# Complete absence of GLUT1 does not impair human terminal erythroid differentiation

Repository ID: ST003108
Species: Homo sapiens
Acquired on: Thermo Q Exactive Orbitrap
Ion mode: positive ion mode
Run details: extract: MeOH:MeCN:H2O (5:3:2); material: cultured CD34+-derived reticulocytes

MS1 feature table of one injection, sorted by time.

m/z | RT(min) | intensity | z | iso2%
123.9646 | 0.06 | 8.1e3 | - | -
142.9480 | 0.06 | 8.0e3 | - | -
86.0846 | 0.07 | 7.4e3 | - | -
167.0339 | 0.07 | 7.1e3 | - | -
508.1884 | 0.08 | 9.5e3 | - | -
124.0507 | 0.10 | 8.4e3 | - | -
178.0355 | 0.10 | 7.3e3 | - | -
130.0171 | 0.10 | 7.0e3 | - | -
101.0239 | 0.10 | 7.0e3 | - | -
151.0418 | 0.10 | 6.7e3 | - | -
142.0864 | 0.10 | 6.0e3 | - | -
217.1046 | 0.11 | 9.2e3 | - | -
555.1768 | 0.11 | 7.4e3 | - | -
103.0395 | 0.11 | 6.1e3 | - | -
668.1764 | 0.12 | 7.2e3 | - | -
112.0398 | 0.12 | 6.9e3 | - | -
79.9975 | 0.12 | 6.6e3 | - | -
124.0588 | 0.13 | 7.6e3 | - | -
179.1068 | 0.13 | 7.6e3 | - | -
97.0095 | 0.14 | 9.5e3 | - | -
111.1173 | 0.14 | 8.7e3 | - | -
151.1481 | 0.15 | 8.2e3 | - | -
155.0815 | 0.15 | 6.9e3 | - | -
256.2633 | 0.15 | 6.4e3 | - | -
152.0706 | 0.17 | 7.3e3 | - | -
88.1128 | 0.17 | 6.4e3 | - | -
241.8837 | 0.18 | 7.5e3 | - | -
80.9485 | 0.20 | 1.9e4 | - | -
213.1847 | 0.20 | 9.2e3 | - | -
142.0975 | 0.20 | 9.2e3 | - | -
66.4917 | 0.20 | 7.2e3 | - | -
313.2734 | 0.20 | 6.7e3 | - | -
123.9645 | 0.20 | 6.4e3 | - | -
156.9746 | 0.20 | 7.4e3 | - | -
129.0548 | 0.20 | 6.3e3 | - | -
337.0745 | 0.21 | 6.3e3 | - | -
280.9604 | 0.23 | 1.1e4 | - | -
112.0510 | 0.23 | 8.8e3 | - | -
70.9587 | 0.23 | 7.7e3 | - | -
113.9408 | 0.23 | 7.0e3 | - | -
207.0322 | 0.23 | 6.1e3 | - | -
137.0597 | 0.24 | 8.7e3 | - | -
142.0863 | 0.24 | 8.3e3 | - | -
106.0503 | 0.24 | 6.4e3 | - | -
226.9545 | 0.25 | 9.4e3 | - | -
83.0499 | 0.25 | 9.0e3 | - | -
152.9624 | 0.25 | 7.2e3 | - | -
95.0610 | 0.25 | 6.9e3 | - | -
86.0846 | 0.25 | 6.4e3 | - | -
120.0558 | 0.26 | 9.1e3 | - | -
668.1762 | 0.26 | 7.8e3 | - | -
128.1184 | 0.26 | 7.6e3 | - | -
324.2167 | 0.26 | 7.5e3 | - | -
411.0933 | 0.26 | 7.3e3 | - | -
112.0397 | 0.26 | 6.9e3 | - | -
81.0455 | 0.26 | 9.1e3 | - | -
224.0672 | 0.27 | 8.0e3 | - | -
179.1069 | 0.27 | 6.5e3 | - | -
80.9486 | 0.28 | 1.9e4 | - | -
135.0807 | 0.29 | 8.3e3 | - | -
90.0089 | 0.30 | 1.5e4 | - | -
97.9919 | 0.30 | 1.0e4 | - | -
119.0858 | 0.30 | 9.3e3 | - | -
155.0703 | 0.30 | 8.5e3 | - | -
138.9802 | 0.30 | 7.8e3 | - | -
152.0473 | 0.30 | 7.4e3 | - | -
282.2214 | 0.30 | 7.4e3 | - | -
450.0180 | 0.30 | 7.2e3 | - | -
195.1017 | 0.31 | 1.7e4 | - | -
149.9528 | 0.31 | 1.1e4 | - | -
629.1950 | 0.31 | 7.5e3 | - | -
114.9565 | 0.31 | 7.1e3 | - | -
187.1340 | 0.31 | 6.3e3 | - | -
113.9408 | 0.33 | 7.9e3 | - | -
181.0829 | 0.33 | 7.2e3 | - | -
152.0706 | 0.33 | 7.3e3 | - | -
256.2634 | 0.33 | 7.1e3 | - | -
181.1223 | 0.33 | 6.9e3 | - | -
155.9671 | 0.33 | 6.9e3 | - | -
142.0863 | 0.35 | 7.0e3 | - | -
127.0503 | 0.36 | 7.4e3 | - | -
91.0548 | 0.36 | 6.2e3 | - | -
155.0814 | 0.37 | 7.3e3 | - | -
173.1172 | 0.39 | 8.1e3 | - | -
668.1764 | 0.39 | 7.3e3 | - | -
66.4917 | 0.40 | 6.1e3 | - | -
87.5064 | 0.41 | 1.2e4 | - | -
186.1852 | 0.42 | 8.9e3 | - | -
195.1379 | 0.42 | 8.2e3 | - | -
84.0896 | 0.42 | 7.8e3 | - | -
555.1760 | 0.42 | 7.6e3 | - | -
178.0354 | 0.42 | 7.0e3 | - | -
111.9848 | 0.42 | 6.9e3 | - | -
130.0169 | 0.43 | 8.3e3 | - | -
156.9745 | 0.43 | 8.2e3 | - | -
211.1328 | 0.43 | 6.7e3 | - | -
266.9663 | 0.44 | 8.1e3 | - | -
182.1176 | 0.44 | 8.0e3 | - | -
142.9386 | 0.45 | 8.8e3 | - | -
356.0688 | 0.45 | 8.2e3 | - | -
324.2167 | 0.45 | 7.3e3 | - | -
91.0579 | 0.46 | 1.1e4 | - | -
193.1224 | 0.46 | 7.6e3 | - | -
132.0656 | 0.46 | 7.6e3 | - | -
629.1945 | 0.46 | 7.3e3 | - | -
521.1350 | 0.46 | 7.0e3 | - | -
156.9824 | 0.46 | 6.6e3 | - | -
195.1013 | 0.46 | 1.5e4 | - | -
113.0350 | 0.46 | 8.5e3 | - | -
128.1071 | 0.46 | 8.2e3 | - | -
184.9693 | 0.46 | 8.0e3 | - | -
596.1362 | 0.46 | 7.9e3 | - | -
126.0664 | 0.46 | 7.8e3 | - | -
97.0087 | 0.46 | 6.8e3 | - | -
142.0975 | 0.46 | 6.8e3 | - | -
703.2134 | 0.47 | 9.3e3 | - | -
213.1596 | 0.47 | 8.7e3 | - | -
142.9480 | 0.47 | 8.4e3 | - | -
101.0432 | 0.47 | 8.1e3 | - | -
117.0913 | 0.47 | 8.0e3 | - | -
81.0455 | 0.47 | 7.7e3 | - | -
450.0181 | 0.47 | 6.5e3 | - | -
133.0973 | 0.47 | 6.3e3 | - | -
80.9486 | 0.48 | 2.0e4 | - | -
124.0507 | 0.48 | 9.5e3 | - | -
122.0604 | 0.48 | 7.9e3 | - | -
269.2836 | 0.48 | 7.9e3 | - | -
165.0911 | 0.49 | 9.7e3 | - | -
112.0509 | 0.49 | 8.2e3 | - | -
313.2734 | 0.51 | 8.7e3 | - | -
70.0135 | 0.52 | 2.3e5 | - | -
81.5213 | 0.52 | 6.9e4 | - | -
115.0756 | 0.52 | 2.8e4 | - | -
329.0953 | 0.52 | 2.8e4 | - | -
287.1751 | 0.52 | 2.3e4 | - | -
331.0924 | 0.52 | 1.6e4 | - | -
119.0858 | 0.52 | 7.8e3 | - | -
293.1185 | 0.53 | 6.3e4 | - | -
80.0887 | 0.53 | 5.0e4 | - | -
303.1474 | 0.53 | 4.9e4 | - | -
256.1340 | 0.53 | 2.5e4 | - | -
151.1480 | 0.53 | 9.6e3 | - | -
168.1470 | 0.53 | 8.6e4 | - | -
320.3015 | 0.53 | 2.6e4 | - | -
169.1699 | 0.53 | 1.6e4 | - | -
307.6528 | 0.54 | 1.9e5 | 2 | -
102.6173 | 0.54 | 1.6e5 | - | -
186.1963 | 0.54 | 1.2e5 | - | -
246.2366 | 0.54 | 7.2e4 | - | -
130.1357 | 0.54 | 5.8e4 | - | -
308.1334 | 0.54 | 3.7e4 | - | -
200.7660 | 0.54 | 3.2e4 | - | -
65.5755 | 0.54 | 2.9e4 | - | -
113.1094 | 0.54 | 2.8e4 | - | -
68.0504 | 0.54 | 2.1e4 | - | -
101.1078 | 0.54 | 2.1e4 | - | -
280.9606 | 0.54 | 1.6e4 | - | -
71.5301 | 0.55 | 2.0e5 | - | -
172.1807 | 0.55 | 2.0e5 | 1 | -
141.1385 | 0.55 | 1.9e5 | 1 | -
71.5755 | 0.55 | 1.8e5 | - | -
70.0660 | 0.55 | 1.4e5 | - | -
75.0925 | 0.55 | 1.3e5 | - | -
78.0816 | 0.55 | 1.2e5 | - | -
205.4378 | 0.55 | 1.1e5 | 3 | -
261.1688 | 0.55 | 4.9e4 | - | -
91.5053 | 0.55 | 3.8e4 | - | -
204.1110 | 0.55 | 3.5e4 | - | -
90.0091 | 0.55 | 3.3e4 | - | -
88.5097 | 0.55 | 2.4e4 | - | -
243.6496 | 0.55 | 1.9e5 | 2 | -
65.0739 | 0.55 | 1.6e5 | - | -
188.1155 | 0.55 | 1.5e5 | 2 | -
271.1975 | 0.55 | 1.3e5 | - | -
90.5076 | 0.55 | 1.3e5 | - | -
94.5458 | 0.55 | 1.1e5 | - | -
183.1491 | 0.55 | 7.8e4 | - | -
162.4408 | 0.55 | 6.9e4 | 3 | -
187.6233 | 0.55 | 4.4e4 | - | -
263.6488 | 0.55 | 4.2e4 | - | -
129.5762 | 0.55 | 4.2e4 | - | -
165.1129 | 0.55 | 4.0e4 | - | -
258.1446 | 0.55 | 3.6e4 | - | -
178.6181 | 0.55 | 3.2e4 | - | -
202.9971 | 0.55 | 2.8e4 | - | -
244.9467 | 0.55 | 2.6e4 | - | -
133.5969 | 0.55 | 2.5e4 | - | -
185.9834 | 0.55 | 1.9e4 | - | -
98.5946 | 0.55 | 1.8e4 | - | -
146.0811 | 0.55 | 1.4e4 | - | -
123.0793 | 0.56 | 3.0e5 | - | -
229.0988 | 0.56 | 2.3e5 | 3 | -
141.0064 | 0.56 | 1.5e5 | - | -
89.1080 | 0.56 | 1.4e5 | - | -
94.5921 | 0.56 | 1.2e5 | - | -
214.1399 | 0.56 | 1.2e5 | - | -
117.9908 | 0.56 | 1.1e5 | - | -
150.0990 | 0.56 | 8.8e4 | - | -
234.1811 | 0.56 | 7.5e4 | - | -
143.0037 | 0.56 | 6.7e4 | - | -
159.0138 | 0.56 | 6.1e4 | - | -
144.9568 | 0.56 | 6.0e4 | - | -
124.0245 | 0.56 | 5.4e4 | - | -
91.0065 | 0.56 | 4.9e4 | - | -
105.0037 | 0.56 | 4.8e4 | - | -
132.5785 | 0.56 | 4.6e4 | - | -
77.0738 | 0.56 | 3.9e4 | - | -
230.0481 | 0.56 | 3.8e4 | - | -
385.1779 | 0.56 | 3.6e4 | - | -
72.5304 | 0.56 | 3.6e4 | - | -
179.9905 | 0.56 | 3.6e4 | - | -
88.9909 | 0.56 | 3.4e4 | - | -
161.9801 | 0.56 | 3.0e4 | - | -
161.0295 | 0.56 | 2.9e4 | - | -
100.5921 | 0.56 | 2.8e4 | - | -
78.9997 | 0.56 | 2.7e4 | - | -
300.6450 | 0.56 | 2.5e4 | - | -
154.1226 | 0.56 | 2.5e4 | - | -
179.9811 | 0.56 | 2.3e4 | - | -
231.1218 | 0.56 | 1.9e4 | - | -
155.1542 | 0.56 | 1.9e4 | - | -
95.0444 | 0.56 | 2.7e5 | - | -
200.9728 | 0.56 | 2.2e5 | 1 | 35
86.9934 | 0.56 | 2.1e5 | - | -
68.9830 | 0.56 | 2.0e5 | - | -
71.5316 | 0.56 | 1.8e5 | - | -
94.5462 | 0.56 | 1.7e5 | - | -
343.1444 | 0.56 | 1.7e5 | 2 | -
182.9622 | 0.56 | 1.3e5 | - | -
218.9835 | 0.56 | 1.2e5 | - | -
86.0971 | 0.56 | 1.0e5 | - | -
98.0970 | 0.56 | 9.0e4 | - | -
91.0147 | 0.56 | 8.0e4 | - | -
75.0331 | 0.56 | 7.6e4 | - | -
115.1233 | 0.56 | 6.8e4 | - | -
265.0153 | 0.56 | 6.7e4 | - | -
268.9477 | 0.56 | 6.4e4 | - | -
246.1195 | 0.56 | 6.2e4 | - | -
89.5456 | 0.56 | 6.0e4 | - | -
221.1242 | 0.56 | 5.5e4 | - | -
118.0352 | 0.56 | 5.5e4 | - | -
66.0198 | 0.56 | 5.4e4 | - | -
136.0243 | 0.56 | 4.4e4 | - | -
305.1478 | 0.56 | 4.3e4 | - | -
267.4409 | 0.56 | 4.2e4 | - | -
80.5404 | 0.56 | 4.2e4 | - | -
119.9879 | 0.56 | 4.0e4 | - | -
99.6024 | 0.56 | 4.0e4 | - | -
87.9942 | 0.56 | 4.0e4 | - | -
91.5430 | 0.56 | 4.0e4 | - | -
193.1083 | 0.56 | 3.7e4 | - | -
255.9387 | 0.56 | 3.7e4 | - | -
184.9602 | 0.56 | 3.6e4 | - | -
69.9839 | 0.56 | 3.0e4 | - | -
308.0907 | 0.56 | 2.5e4 | - | -
234.6443 | 0.56 | 2.1e4 | - | -
227.9444 | 0.56 | 2.0e4 | - | -
86.5947 | 0.56 | 2.0e4 | - | -
112.0509 | 0.57 | 1.6e5 | - | -
102.0555 | 0.57 | 7.9e4 | - | -
80.0352 | 0.57 | 5.2e4 | - | -
256.0748 | 0.57 | 4.2e4 | - | -
115.0869 | 0.58 | 1.3e5 | - | -
140.0681 | 0.58 | 1.1e5 | - | -
250.9496 | 0.58 | 1.1e5 | - | -
127.1231 | 0.58 | 9.3e4 | - | -
139.0978 | 0.58 | 9.3e4 | - | -
117.1025 | 0.58 | 9.3e4 | - | -
67.0551 | 0.58 | 5.3e4 | - | -
262.1395 | 0.58 | 4.5e4 | - | -
158.1651 | 0.58 | 3.0e5 | - | -
177.0609 | 0.58 | 3.0e5 | - | -
168.1470 | 0.58 | 2.5e5 | - | -
356.9052 | 0.58 | 2.4e5 | - | -
408.9186 | 0.58 | 2.4e5 | - | -
298.1870 | 0.58 | 2.3e5 | 1 | -
440.8665 | 0.58 | 2.2e5 | - | -
340.9314 | 0.58 | 2.2e5 | - | -
327.0510 | 0.58 | 2.1e5 | - | -
320.8658 | 0.58 | 1.9e5 | - | -
290.9155 | 0.58 | 1.4e5 | - | -
236.9045 | 0.58 | 1.4e5 | - | -
372.8792 | 0.58 | 1.3e5 | - | -
155.0789 | 0.58 | 1.1e5 | - | -
628.8546 | 0.58 | 1.1e5 | - | -
456.8405 | 0.58 | 1.0e5 | - | -
220.9304 | 0.58 | 9.1e4 | - | -
213.2072 | 0.58 | 6.0e4 | - | -
198.1962 | 0.58 | 5.1e4 | - | -
193.0348 | 0.59 | 1.7e5 | - | -
223.0243 | 0.59 | 1.1e5 | - | -
336.0150 | 0.59 | 9.2e4 | - | -
329.0094 | 0.59 | 7.6e4 | - | -
854.8111 | 0.59 | 2.6e5 | - | -
850.7190 | 0.59 | 2.5e5 | - | -
702.8628 | 0.59 | 1.9e5 | - | -
532.8469 | 0.59 | 1.8e5 | - | -
600.8340 | 0.59 | 1.6e5 | - | -
684.7956 | 0.59 | 1.5e5 | - | -
770.8503 | 0.59 | 1.5e5 | - | -
351.9889 | 0.59 | 1.1e5 | - | -
555.0191 | 0.60 | 2.7e5 | - | -
714.7447 | 0.60 | 2.7e5 | - | -
548.8205 | 0.60 | 2.6e5 | - | -
623.0062 | 0.60 | 2.6e5 | - | -
188.1756 | 0.60 | 2.5e5 | - | -
616.8080 | 0.60 | 2.4e5 | - | -
328.8841 | 0.60 | 2.4e5 | - | -
646.7573 | 0.60 | 2.3e5 | - | -
496.8068 | 0.60 | 2.2e5 | - | -
344.8580 | 0.60 | 2.1e5 | - | -
782.7324 | 0.60 | 2.0e5 | - | -
428.8195 | 0.60 | 1.9e5 | - | -
124.0961 | 0.60 | 1.6e5 | - | -
632.7821 | 0.60 | 1.6e5 | - | -
510.7832 | 0.60 | 1.6e5 | - | -
126.9209 | 0.60 | 1.5e5 | - | -
578.7704 | 0.60 | 1.5e5 | - | -
564.7945 | 0.60 | 1.5e5 | - | -
918.7060 | 0.60 | 1.4e5 | - | -
195.0796 | 0.60 | 1.3e5 | - | -
205.1546 | 0.60 | 1.2e5 | - | -
700.7700 | 0.60 | 1.2e5 | - | -
792.7663 | 0.60 | 1.2e5 | - | -
278.8691 | 0.60 | 1.1e5 | - | -
231.9883 | 0.60 | 1.0e5 | - | -
776.7916 | 0.60 | 9.1e4 | - | -
708.8044 | 0.60 | 7.5e4 | - | -
602.9400 | 0.60 | 2.4e5 | - | -
212.8516 | 0.60 | 1.6e5 | - | -
150.0137 | 0.61 | 2.9e5 | - | -
192.9985 | 0.61 | 2.5e5 | - | -
659.0642 | 0.61 | 2.4e5 | - | -
494.9736 | 0.61 | 2.3e5 | - | -
177.0245 | 0.61 | 2.1e5 | - | -
181.9615 | 0.61 | 2.1e5 | - | -
222.0286 | 0.61 | 1.9e5 | - | -
224.9860 | 0.61 | 1.8e5 | - | -
303.0373 | 0.61 | 1.7e5 | - | -
797.2214 | 0.62 | 2.7e5 | - | -
693.0117 | 0.62 | 2.7e5 | - | -
206.0553 | 0.62 | 2.6e5 | - | -
281.0554 | 0.62 | 2.5e5 | - | -
677.0380 | 0.62 | 2.3e5 | - | -
215.9643 | 0.62 | 1.7e5 | - | -
194.0325 | 0.62 | 1.6e5 | - | -
194.1022 | 0.62 | 3.0e5 | - | -
99.0926 | 0.62 | 3.0e5 | - | -
553.1158 | 0.62 | 3.0e5 | - | -
474.9162 | 0.62 | 3.0e5 | - | -
493.1991 | 0.62 | 2.7e5 | - | -
579.1266 | 0.62 | 2.5e5 | - | -
446.9084 | 0.62 | 2.4e5 | - | -
483.0686 | 0.62 | 2.1e5 | - | -
394.1752 | 0.62 | 2.0e5 | - | -
606.8071 | 0.62 | 1.8e5 | - | -
618.0848 | 0.62 | 1.2e5 | - | -
595.1001 | 0.62 | 1.2e5 | - | -
750.9695 | 0.62 | 9.6e4 | - | -
309.0577 | 0.62 | 8.9e4 | - | -
508.8617 | 0.62 | 8.2e4 | - | -
168.0057 | 0.62 | 8.1e4 | - | -
157.1335 | 0.62 | 7.9e4 | - | -
506.8643 | 0.63 | 3.0e5 | - | -
193.9824 | 0.63 | 2.9e5 | - | -
180.0032 | 0.63 | 2.9e5 | - | -
394.9758 | 0.63 | 2.7e5 | - | -
400.9835 | 0.63 | 2.6e5 | - | -
349.1214 | 0.63 | 2.5e5 | - | -
357.2490 | 0.63 | 2.4e5 | - | -
472.9192 | 0.63 | 2.4e5 | - | -
525.0532 | 0.63 | 2.4e5 | - | -
164.0293 | 0.63 | 2.3e5 | - | -
304.7421 | 0.63 | 2.3e5 | - | -
156.0266 | 0.63 | 2.2e5 | - | -
251.1237 | 0.63 | 2.2e5 | - | -
280.9465 | 0.63 | 2.0e5 | - | -
448.9056 | 0.63 | 2.0e5 | - | -
186.0162 | 0.63 | 1.9e5 | - | -
548.8482 | 0.63 | 1.9e5 | - | -
138.9063 | 0.63 | 1.9e5 | - | -
171.0165 | 0.63 | 1.9e5 | - | -
379.0016 | 0.63 | 1.9e5 | - | -
74.0245 | 0.63 | 1.8e5 | - | -
142.0474 | 0.63 | 1.8e5 | - | -
564.8225 | 0.63 | 1.8e5 | - | -
386.1587 | 0.63 | 1.7e5 | - | -
275.0669 | 0.63 | 1.7e5 | - | -
244.7869 | 0.63 | 1.7e5 | - | -
532.8745 | 0.63 | 1.6e5 | - | -
214.0059 | 0.63 | 1.6e5 | - | -
546.8517 | 0.63 | 1.6e5 | - | -
492.8874 | 0.63 | 1.6e5 | - | -
302.7452 | 0.63 | 1.6e5 | - | -
186.8283 | 0.63 | 1.5e5 | - | -
322.9309 | 0.63 | 1.5e5 | - | -
196.8650 | 0.63 | 1.4e5 | - | -
511.0959 | 0.63 | 1.4e5 | - | -
140.9035 | 0.63 | 1.4e5 | - | -
238.8624 | 0.63 | 1.3e5 | - | -
